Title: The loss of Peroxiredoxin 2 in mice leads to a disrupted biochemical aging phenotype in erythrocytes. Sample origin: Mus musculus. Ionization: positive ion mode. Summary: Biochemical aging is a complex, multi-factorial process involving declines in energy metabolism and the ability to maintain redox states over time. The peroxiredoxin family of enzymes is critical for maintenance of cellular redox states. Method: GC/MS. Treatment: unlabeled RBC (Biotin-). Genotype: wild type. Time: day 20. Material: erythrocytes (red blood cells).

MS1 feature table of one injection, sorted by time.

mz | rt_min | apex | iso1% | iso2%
265.1 | 6.46 | 6.0e4 | - | -
204.8 | 6.48 | 6.5e4 | - | -
86.1 | 6.49 | 8.8e4 | - | -
115.2 | 6.49 | 6.9e4 | - | -
248.3 | 6.49 | 1.2e5 | - | -
188.2 | 6.49 | 8.6e4 | - | -
71.0 | 6.49 | 6.8e4 | - | -
100.1 | 6.49 | 6.7e4 | - | -
59.1 | 6.50 | 7.5e4 | - | -
71.6 | 6.52 | 7.4e4 | - | -
96.1 | 6.53 | 8.3e4 | - | -
68.3 | 6.54 | 6.6e4 | - | -
221.2 | 6.54 | 6.1e4 | - | -
145.9 | 6.55 | 6.4e4 | - | -
148.2 | 6.55 | 1.2e5 | - | -
76.2 | 6.55 | 1.0e5 | - | -
206.6 | 6.55 | 2.0e5 | - | -
299.2 | 6.57 | 1.1e5 | 32 | 12
146.4 | 6.57 | 7.1e4 | - | -
192.6 | 6.57 | 6.6e4 | - | -
189.2 | 6.57 | 7.6e4 | - | -
117.1 | 6.57 | 6.3e4 | - | -
131.1 | 6.58 | 7.2e4 | - | -
115.1 | 6.58 | 6.1e4 | - | -
192.2 | 6.58 | 1.0e5 | - | -
205.4 | 6.58 | 6.6e4 | - | -
281.2 | 6.59 | 1.4e5 | - | -
209.1 | 6.59 | 1.1e5 | - | -
191.2 | 6.59 | 9.2e4 | - | -
68.7 | 6.62 | 8.2e4 | - | -
206.2 | 6.63 | 7.2e4 | - | -
281.2 | 6.64 | 1.2e5 | - | -
282.2 | 6.64 | 7.4e4 | - | -
466.2 | 6.64 | 6.4e4 | - | -
145.9 | 6.65 | 6.5e4 | - | -
96.1 | 6.65 | 9.6e4 | - | -
76.3 | 6.65 | 9.1e4 | - | -
292.2 | 6.66 | 7.0e4 | - | -
72.1 | 6.66 | 1.6e5 | - | -
120.0 | 6.67 | 6.6e4 | - | -
280.8 | 6.69 | 8.2e4 | - | -
68.8 | 6.73 | 1.1e5 | - | -
76.6 | 6.73 | 9.4e4 | - | -
75.7 | 6.74 | 7.4e4 | - | -
192.2 | 6.74 | 1.0e5 | - | -
221.2 | 6.74 | 6.7e4 | - | -
248.7 | 6.74 | 6.5e4 | 20 | -
295.2 | 6.75 | 2.0e5 | 16 | -
279.1 | 6.75 | 1.4e5 | - | -
410.3 | 6.75 | 9.4e4 | - | -
229.1 | 6.75 | 9.3e4 | - | -
205.2 | 6.75 | 9.0e4 | - | -
193.1 | 6.75 | 8.6e4 | - | -
280.5 | 6.75 | 7.7e4 | - | -
116.0 | 6.75 | 7.5e4 | - | -
145.7 | 6.75 | 7.3e4 | - | -
59.1 | 6.75 | 6.8e4 | - | -
221.0 | 6.75 | 6.2e4 | - | -
146.2 | 6.75 | 1.2e5 | - | -
282.1 | 6.75 | 8.4e4 | - | -
225.3 | 6.75 | 8.3e4 | - | -
115.1 | 6.75 | 6.8e4 | - | -
159.1 | 6.75 | 6.4e4 | - | -
160.2 | 6.75 | 5.9e4 | - | -
191.0 | 6.76 | 1.1e5 | - | -
206.1 | 6.76 | 1.4e5 | - | -
281.2 | 6.76 | 1.3e5 | - | -
168.0 | 6.77 | 1.0e5 | - | -
77.0 | 6.77 | 2.3e5 | - | -
209.1 | 6.77 | 2.0e5 | - | -
299.1 | 6.77 | 1.7e5 | 33 | -
298.3 | 6.77 | 9.4e4 | - | -
117.1 | 6.77 | 7.5e4 | - | -
296.1 | 6.77 | 7.3e4 | - | -
145.1 | 6.77 | 6.8e4 | - | -
211.1 | 6.77 | 6.7e4 | - | -
283.2 | 6.77 | 6.7e4 | 21 | -
71.2 | 6.77 | 1.1e5 | - | -
295.4 | 6.77 | 8.7e4 | - | -
280.0 | 6.77 | 6.3e4 | - | -
144.1 | 6.78 | 2.7e5 | - | -
70.1 | 6.78 | 2.6e5 | - | -
186.2 | 6.78 | 1.9e5 | - | -
56.1 | 6.78 | 1.1e5 | - | -
160.1 | 6.78 | 9.3e4 | - | -
116.2 | 6.78 | 7.0e4 | - | -
100.0 | 6.78 | 6.1e4 | - | -
102.4 | 6.78 | 6.0e4 | - | -
66.1 | 6.78 | 8.0e4 | - | -
71.5 | 6.78 | 7.2e4 | - | -
299.5 | 6.79 | 8.2e4 | - | -
206.4 | 6.79 | 1.5e5 | - | -
146.3 | 6.80 | 8.7e4 | - | -
205.9 | 6.81 | 6.1e4 | - | -
86.3 | 6.82 | 9.4e4 | - | -
149.0 | 6.82 | 7.1e4 | - | -
148.1 | 6.83 | 1.3e5 | - | -
86.1 | 6.83 | 6.3e4 | - | -
85.8 | 6.83 | 7.7e4 | - | -
52.1 | 6.83 | 6.2e4 | - | -
95.5 | 6.84 | 7.6e4 | - | -
245.1 | 6.84 | 7.2e4 | - | -
146.1 | 6.84 | 7.9e4 | - | -
221.2 | 6.86 | 7.3e4 | - | -
223.1 | 6.86 | 6.0e4 | - | -
144.3 | 6.87 | 7.1e4 | - | -
84.1 | 6.88 | 7.7e4 | - | -
148.1 | 6.90 | 2.0e5 | - | -
132.1 | 6.90 | 1.4e5 | - | -
190.1 | 6.90 | 1.1e5 | - | -
189.3 | 6.90 | 9.0e4 | - | -
174.1 | 6.90 | 6.2e4 | - | -
278.3 | 6.91 | 2.4e5 | 26 | -
149.1 | 6.91 | 1.6e5 | - | -
59.1 | 6.91 | 1.6e5 | - | -
216.1 | 6.91 | 1.5e5 | - | -
202.7 | 6.91 | 1.5e5 | - | -
71.8 | 6.91 | 1.5e5 | - | -
116.1 | 6.91 | 1.2e5 | - | -
145.9 | 6.91 | 1.2e5 | - | -
201.6 | 6.91 | 1.1e5 | - | -
101.1 | 6.91 | 1.0e5 | - | -
58.0 | 6.91 | 9.6e4 | - | -
306.2 | 6.91 | 9.2e4 | - | -
103.0 | 6.91 | 8.8e4 | - | -
221.3 | 6.91 | 6.6e4 | - | -
86.1 | 6.91 | 6.4e4 | - | -
88.2 | 6.91 | 6.3e4 | - | -
130.3 | 6.91 | 6.3e4 | - | -
70.1 | 6.91 | 6.0e4 | - | -
146.3 | 6.91 | 1.3e5 | - | -
71.1 | 6.91 | 1.1e5 | - | -
114.1 | 6.91 | 1.1e5 | - | -
57.0 | 6.91 | 9.3e4 | - | -
115.1 | 6.91 | 7.4e4 | - | -
96.2 | 6.91 | 7.4e4 | - | -
172.2 | 6.91 | 6.7e4 | 22 | -
61.2 | 6.91 | 6.0e4 | - | -
113.2 | 6.91 | 2.4e5 | - | -
255.1 | 6.91 | 1.4e5 | - | -
239.7 | 6.91 | 1.3e5 | - | -
182.2 | 6.91 | 1.0e5 | - | -
131.0 | 6.91 | 1.0e5 | - | -
167.3 | 6.91 | 7.3e4 | - | -
85.1 | 6.91 | 6.3e4 | - | -
98.2 | 6.91 | 6.0e4 | - | -
112.9 | 6.92 | 2.1e5 | - | -
166.9 | 6.92 | 8.1e4 | - | -
120.1 | 6.93 | 7.2e4 | - | -
215.2 | 6.94 | 9.6e4 | - | -
56.2 | 6.94 | 7.5e4 | - | -
117.1 | 6.94 | 1.0e5 | - | -
191.4 | 6.94 | 5.9e4 | - | -
221.2 | 6.95 | 1.6e5 | - | -
125.9 | 6.98 | 7.8e4 | - | -
147.9 | 6.99 | 9.0e4 | - | -
72.3 | 6.99 | 1.2e5 | - | -
96.2 | 6.99 | 6.8e4 | - | -
146.2 | 6.99 | 6.7e4 | - | -
209.3 | 7.02 | 7.5e4 | - | -
96.0 | 7.02 | 6.7e4 | - | -
117.1 | 7.03 | 1.2e5 | 17 | -
193.1 | 7.03 | 1.0e5 | - | -
72.0 | 7.03 | 2.8e5 | - | -
172.2 | 7.03 | 1.3e5 | - | -
58.1 | 7.03 | 1.3e5 | - | -
100.1 | 7.03 | 1.1e5 | - | -
130.1 | 7.03 | 7.1e4 | - | -
86.0 | 7.03 | 6.1e4 | - | -
126.1 | 7.04 | 1.7e5 | - | -
215.6 | 7.04 | 1.1e5 | - | -
115.1 | 7.04 | 9.1e4 | - | -
59.1 | 7.04 | 8.9e4 | - | -
98.1 | 7.04 | 8.3e4 | - | -
71.3 | 7.04 | 8.2e4 | - | -
299.2 | 7.05 | 7.0e4 | - | -
133.0 | 7.06 | 7.5e4 | - | -
155.2 | 7.08 | 6.4e4 | - | -
99.3 | 7.08 | 8.6e4 | - | -
98.7 | 7.08 | 6.0e4 | - | -
69.1 | 7.08 | 1.5e5 | - | -
76.1 | 7.08 | 9.3e4 | - | -
55.3 | 7.08 | 6.1e4 | - | -
77.0 | 7.09 | 2.1e5 | - | -
111.1 | 7.09 | 6.0e4 | - | -
96.0 | 7.10 | 1.6e5 | - | -
56.1 | 7.10 | 1.1e5 | - | -
72.2 | 7.10 | 2.2e5 | - | -
148.2 | 7.10 | 1.0e5 | - | -
191.2 | 7.10 | 9.2e4 | - | -
293.3 | 7.10 | 8.9e4 | - | -
120.1 | 7.10 | 7.0e4 | 17 | -
216.5 | 7.10 | 6.3e4 | - | -
101.0 | 7.11 | 2.3e5 | 15 | 19
292.3 | 7.11 | 2.3e5 | - | -
220.2 | 7.11 | 2.0e5 | - | -
100.1 | 7.11 | 1.9e5 | - | -
217.4 | 7.11 | 1.7e5 | - | -
57.1 | 7.11 | 1.7e5 | - | -
133.1 | 7.11 | 1.2e5 | - | -
